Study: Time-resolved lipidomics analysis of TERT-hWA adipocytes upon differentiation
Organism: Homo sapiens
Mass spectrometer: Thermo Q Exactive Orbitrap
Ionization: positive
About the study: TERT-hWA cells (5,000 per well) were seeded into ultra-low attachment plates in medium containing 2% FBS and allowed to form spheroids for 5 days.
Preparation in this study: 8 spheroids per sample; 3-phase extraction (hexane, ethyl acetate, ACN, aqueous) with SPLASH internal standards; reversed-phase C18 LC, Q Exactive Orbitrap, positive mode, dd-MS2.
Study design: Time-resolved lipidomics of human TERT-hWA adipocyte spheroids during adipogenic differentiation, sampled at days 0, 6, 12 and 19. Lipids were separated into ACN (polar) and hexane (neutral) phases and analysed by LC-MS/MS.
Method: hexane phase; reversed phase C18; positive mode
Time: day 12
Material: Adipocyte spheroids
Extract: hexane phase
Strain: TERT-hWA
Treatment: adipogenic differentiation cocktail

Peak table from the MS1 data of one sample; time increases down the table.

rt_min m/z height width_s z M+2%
20.31 395.3566 1.8e5 879 - -
20.31 919.8096 1.5e5 19 - -
20.31 286.2013 8.9e4 13 - -
20.31 322.1860 8.1e4 48 - -
20.31 276.1193 8.0e4 13 - -
20.35 1047.6585 2.1e5 24 - -
20.35 551.4948 2.0e5 11 - -
20.35 1125.6749 1.9e5 24 - -
20.35 312.3265 1.2e5 784 - -
20.35 388.2539 1.0e5 53 - -
20.35 577.4419 9.5e4 18 - -
20.35 274.1645 6.5e4 56 - -
20.35 295.2116 6.5e4 32 - -
20.39 938.7037 2.7e5 27 - -
20.39 583.3777 1.3e5 173 - -
20.39 571.4616 1.1e5 298 - -
20.44 570.5479 3.3e5 16 1 -
20.44 308.2798 2.8e5 1220 - -
20.44 913.8928 2.7e5 13 - -
20.44 313.3661 1.9e5 790 - -
20.44 344.2278 1.4e5 196 - -
20.44 658.5108 1.2e5 784 - -
20.44 513.4192 1.0e5 58 - -
20.44 628.4997 9.8e4 261 - -
20.44 381.3399 6.8e4 42 - -
20.48 549.4194 2.0e5 26 - -
20.48 313.2739 1.9e5 803 - -
20.48 948.7337 1.3e5 19 - -
20.48 362.2258 9.0e4 13 - -
20.53 1031.6739 3.7e5 19 1 -
20.53 291.2532 1.9e5 742 - -
20.53 944.8636 1.3e5 21 - -
20.53 892.7984 1.2e5 11 - -
20.53 1048.6627 9.0e4 21 - -
20.53 377.3260 7.7e4 58 - -
20.57 730.5835 3.4e5 13 1 -
20.57 823.0411 3.3e5 11 - -
20.57 938.8378 3.1e5 19 1 -
20.57 610.5411 2.1e5 42 - -
20.57 1099.6606 1.6e5 16 - -
20.57 713.5594 1.1e5 13 - -
20.57 253.2164 1.1e5 723 - -
20.57 563.3706 8.8e4 726 - -
20.57 422.2905 6.7e4 19 - -
20.57 252.1806 6.6e4 24 - -
20.57 309.2829 5.8e4 11 - -
20.62 953.6553 1.5e5 13 - -
20.62 441.7881 1.2e5 115 - -
20.66 600.4688 1.5e5 734 - -
20.66 1021.6416 1.5e5 16 - -
20.66 255.1958 1.3e5 731 - -
20.66 615.4882 6.5e4 16 - -
20.70 866.8144 2.9e5 27 1 -
20.70 314.2690 2.3e5 377 - -
20.70 399.2502 1.3e5 787 - -
20.70 895.7633 6.4e4 19 - -
20.75 562.3665 2.1e5 787 - -
20.75 256.8504 8.0e4 35 - -
20.79 893.7581 2.9e5 35 - -
20.84 526.4322 3.3e5 1314 - -
20.84 584.5248 3.1e5 58 1 -
20.84 770.8518 1.3e5 299 - -
20.84 811.7174 1.2e5 13 - -
20.84 839.7119 8.7e4 16 - -
20.84 300.2170 8.6e4 296 - -
20.88 883.7151 3.9e5 19 1 -
20.88 947.7473 1.8e5 13 1 -
20.88 978.8465 1.0e5 29 1 -
20.88 594.6014 5.3e4 19 - -
20.93 841.6679 2.9e5 29 - -
20.93 780.7436 1.5e5 16 1 -
20.93 626.8445 8.2e4 37 - -
20.93 335.2211 8.0e4 48 - -
20.97 815.7107 2.7e5 13 1 -
20.97 922.7299 1.4e5 13 - -
20.97 255.0586 1.0e5 19 - -
20.97 815.6533 7.6e4 13 - -
20.97 684.8042 6.6e4 19 - -
20.97 559.5174 6.2e4 16 - -
20.97 261.1101 6.1e4 21 - -
21.01 414.2699 2.4e5 32 - -
21.01 940.8326 1.4e5 29 1 -
21.01 957.7887 9.8e4 27 1 -
21.01 708.5118 9.8e4 83 - -
21.01 548.8283 8.0e4 27 - -
21.01 616.8153 7.7e4 37 - -
21.01 378.9002 7.5e4 19 - -
21.01 372.0658 7.0e4 37 - -
21.01 425.2146 6.3e4 16 - -
21.01 325.2203 6.1e4 24 - -
21.06 857.6999 2.8e5 19 1 -
21.06 358.2009 1.9e5 37 - -
21.06 842.6713 1.7e5 32 - -
21.06 429.2400 1.3e5 24 - -
21.06 569.4331 9.7e4 16 - -
21.06 336.1284 7.4e4 19 - -
21.06 358.2503 7.3e4 37 - -
21.06 867.6815 7.3e4 21 - -
21.06 317.1148 6.5e4 16 - -
21.06 351.0990 6.4e4 16 - -
